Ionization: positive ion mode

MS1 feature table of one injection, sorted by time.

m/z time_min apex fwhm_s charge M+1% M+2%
117.948 11.31 1.1e1 5 - - -
169.987 11.32 1.5e1 5 - - -
537.332 11.33 2.1e1 4 - - -
114.017 11.33 1.6e1 5 - - -
113.020 11.34 3.1e1 6 - - -
358.802 11.34 4.1e0 3 - - -
241.884 11.36 4.6e1 3 - - -
124.973 11.36 6.5e0 5 - - -
143.966 11.37 4.1e1 6 - - -
154.996 11.38 2.9e1 7 - - -
223.987 11.38 2.4e1 5 - - -
110.020 11.39 8.4e1 11 - - -
208.949 11.39 7.1e0 4 - - -
169.982 11.40 1.9e1 4 - - -
185.976 11.40 7.1e0 4 - - -
520.343 11.42 5.2e1 5 - - -
101.075 11.42 1.8e1 8 - - -
303.882 11.42 1.5e1 3 - - -
256.902 11.42 1.5e1 3 - - -
113.019 11.43 2.7e1 4 - - -
126.979 11.43 9.1e0 5 - - -
125.973 11.44 1.2e1 7 - - -
238.939 11.44 5.1e0 3 - - -
619.251 11.45 3.0e0 5 - - -
115.981 11.46 8.5e0 5 - - -
112.520 11.47 3.0e1 7 - - -
114.971 11.47 6.1e0 6 - - -
112.971 11.47 1.1e1 4 - - -
353.281 11.48 4.8e1 4 - - -
537.308 11.48 4.0e1 4 - - -
111.521 11.50 5.6e1 7 - - -
143.966 11.50 5.1e1 3 - - -
113.966 11.50 4.4e1 15 - - -
101.059 11.50 1.7e1 4 - - -
243.890 11.51 1.7e1 4 - - -
112.320 11.51 5.1e0 7 - - -
100.023 11.52 8.1e0 4 - - -
100.510 11.53 4.5e1 24 - - -
178.991 11.54 5.3e0 5 - - -
140.990 11.55 2.5e1 6 - - -
110.515 11.55 8.1e0 4 - - -
158.005 11.56 3.3e1 4 - - -
165.990 11.56 2.2e1 4 - - -
100.511 11.58 5.0e1 4 - - -
130.973 11.58 4.8e1 3 - - -
151.983 11.58 1.0e1 7 - - -
275.878 11.58 6.2e0 4 - - -
108.016 11.58 5.1e0 4 - - -
160.967 11.58 4.4e0 4 - - -
112.520 11.60 3.3e1 8 - - -
140.954 11.60 1.8e1 8 - - -
125.981 11.60 9.2e0 4 - - -
102.087 11.60 6.8e0 5 - - -
102.511 11.61 8.1e0 4 - - -
165.983 11.64 1.9e1 4 - - -
119.053 11.64 8.9e0 4 - - -
176.957 11.64 3.1e0 7 - - -
158.004 11.65 2.2e1 4 - - -
147.965 11.65 1.5e1 7 - - -
172.014 11.65 8.6e0 5 - - -
130.972 11.66 4.3e1 5 - - -
100.956 11.68 5.1e0 3 - - -
101.074 11.69 2.6e1 6 - - -
113.014 11.69 3.2e1 3 - - -
139.990 11.70 4.7e1 5 - - -
112.521 11.70 3.0e1 8 - - -
112.294 11.70 4.1e0 7 - - -
110.521 11.71 1.7e1 5 - - -
112.970 11.71 1.1e1 5 - - -
113.022 11.72 2.8e1 6 - - -
170.968 11.72 5.1e0 4 - - -
183.972 11.74 9.1e0 4 - - -
100.509 11.75 4.9e1 12 - - -
130.968 11.75 4.4e1 5 1 11 -
187.966 11.75 9.3e0 5 - - -
241.890 11.75 5.3e1 4 - - -
115.958 11.75 1.0e1 6 - - -
112.106 11.75 3.0e0 4 - - -
119.063 11.76 5.1e0 3 - - -
126.970 11.80 1.3e1 5 - - -
101.069 11.80 2.3e1 5 - - -
195.998 11.80 2.2e1 12 - - -
187.954 11.80 7.2e0 6 - - -
111.946 11.80 4.5e0 4 - - -
111.880 11.80 4.1e0 7 - - -
111.518 11.81 4.7e1 4 - - -
112.513 11.82 2.6e1 4 - - -
101.014 11.82 9.1e0 4 - - -
111.968 11.82 8.2e0 5 - - -
146.985 11.84 9.1e0 5 - - -
287.892 11.85 1.0e1 5 - - -
101.004 11.85 6.1e0 3 - - -
113.018 11.86 4.3e1 5 - - -
113.965 11.86 3.5e1 9 - - -
114.997 11.86 8.1e0 6 - - -
112.973 11.86 9.1e0 4 - - -
102.027 11.87 1.0e1 6 - - -
420.789 11.87 7.1e0 4 - - -
112.518 11.88 3.5e1 4 - - -
144.986 11.88 1.9e1 10 - - -
498.388 11.88 8.1e0 4 - - -
111.523 11.89 6.1e1 5 - - -
110.020 11.91 8.2e1 14 - - -
108.962 11.91 7.1e0 11 - - -
113.014 11.92 2.5e1 6 - - -
157.037 11.94 1.1e1 3 - - -
111.522 11.95 7.0e1 7 - - -
139.992 11.95 4.2e1 4 - - -
130.967 11.95 4.2e1 8 - - -
112.109 11.95 4.8e0 4 - - -
108.029 11.99 7.1e0 4 - - -
155.008 12.00 1.5e1 3 - - -
147.965 12.00 1.3e1 3 - - -
101.015 12.00 1.0e1 5 - - -
112.517 12.02 3.8e1 7 - - -
148.983 12.02 4.4e0 4 - - -
142.952 12.02 5.1e0 5 - - -
371.276 12.04 3.8e1 4 - - -
284.913 12.06 1.7e1 4 - - -
139.991 12.07 5.1e1 7 - - -
102.511 12.08 1.2e1 3 - - -
274.838 12.08 8.1e0 3 - - -
242.935 12.08 7.2e0 5 - - -
112.519 12.09 3.8e1 5 - - -
101.508 12.09 8.2e0 6 - - -
496.354 12.10 4.4e1 3 - - -
140.957 12.10 3.2e1 4 - - -
358.261 12.10 2.5e1 5 - - -
130.973 12.11 3.9e1 5 - - -
489.333 12.11 3.4e1 6 - - -
125.968 12.12 1.9e1 6 - - -
115.980 12.13 8.5e0 4 - - -
143.962 12.13 6.7e1 5 - - -
113.019 12.13 3.5e1 12 - - -
165.988 12.13 3.2e1 7 - - -
183.961 12.13 1.4e1 4 - - -
126.969 12.14 1.7e1 11 - - -
102.505 12.14 5.8e0 5 - - -
110.017 12.15 7.0e1 5 - - -
158.006 12.15 1.7e1 7 - - -
108.963 12.15 8.7e0 5 - - -
141.959 12.17 7.0e1 3 - - -
224.989 12.17 1.4e1 3 - - -
113.959 12.18 2.3e1 3 - - -
143.966 12.19 5.1e1 5 - - -
130.969 12.19 3.0e1 9 - - -
379.313 12.19 1.8e1 3 - - -
125.960 12.19 1.2e1 5 - - -
102.027 12.19 1.8e1 6 - - -
169.967 12.19 9.2e0 4 - - -
196.000 12.20 2.9e1 8 - - -
101.073 12.20 2.3e1 9 - - -
183.987 12.20 1.2e1 4 - - -
299.889 12.20 7.1e0 4 - - -
496.316 12.21 1.9e1 4 - - -
144.986 12.21 1.7e1 4 - - -
110.021 12.22 8.7e1 14 - - -
100.513 12.22 4.7e1 6 - - -
172.979 12.22 1.9e1 6 - - -
139.989 12.23 4.7e1 10 - - -
112.960 12.23 7.6e0 6 - - -
115.966 12.24 1.4e1 5 - - -
283.205 12.24 7.3e0 4 - - -
188.009 12.24 4.1e0 6 - - -
223.986 12.24 6.8e1 6 - - -
113.972 12.25 3.1e1 5 - - -
130.012 12.26 1.2e1 6 - - -
284.909 12.27 2.2e1 7 - - -
110.520 12.28 1.4e1 8 - - -
275.874 12.29 6.1e0 4 - - -
101.510 12.30 1.3e1 3 - - -
145.953 12.31 2.7e1 4 - - -
108.024 12.31 1.1e1 3 - - -
165.987 12.32 4.7e1 4 - - -
115.970 12.32 1.7e1 2 - - -
108.965 12.32 9.1e0 7 - - -
125.962 12.33 1.6e1 3 - - -
256.923 12.33 1.0e1 4 - - -
223.980 12.34 5.3e1 6 - - -
195.992 12.34 2.9e1 3 - - -
139.992 12.35 4.9e1 5 - - -
496.356 12.35 2.9e1 7 - - -
101.009 12.35 9.1e0 3 - - -
100.512 12.36 5.7e1 5 - - -
143.961 12.39 5.2e1 5 - - -
101.512 12.39 9.8e0 3 - - -
174.953 12.39 6.1e0 3 - - -
101.070 12.40 2.9e1 9 - - -
110.516 12.40 1.1e1 3 - - -
166.979 12.40 9.4e0 4 - - -
108.956 12.40 7.1e0 4 - - -
111.520 12.42 6.1e1 9 - - -
141.000 12.42 3.5e1 5 - - -
100.012 12.43 2.1e1 6 - - -
143.965 12.44 6.9e1 4 - - -
241.888 12.44 4.1e1 7 - - -
145.957 12.45 2.2e1 5 - - -
159.968 12.45 2.0e1 5 - - -
151.951 12.45 1.2e1 4 - - -
243.881 12.46 1.7e1 5 - - -
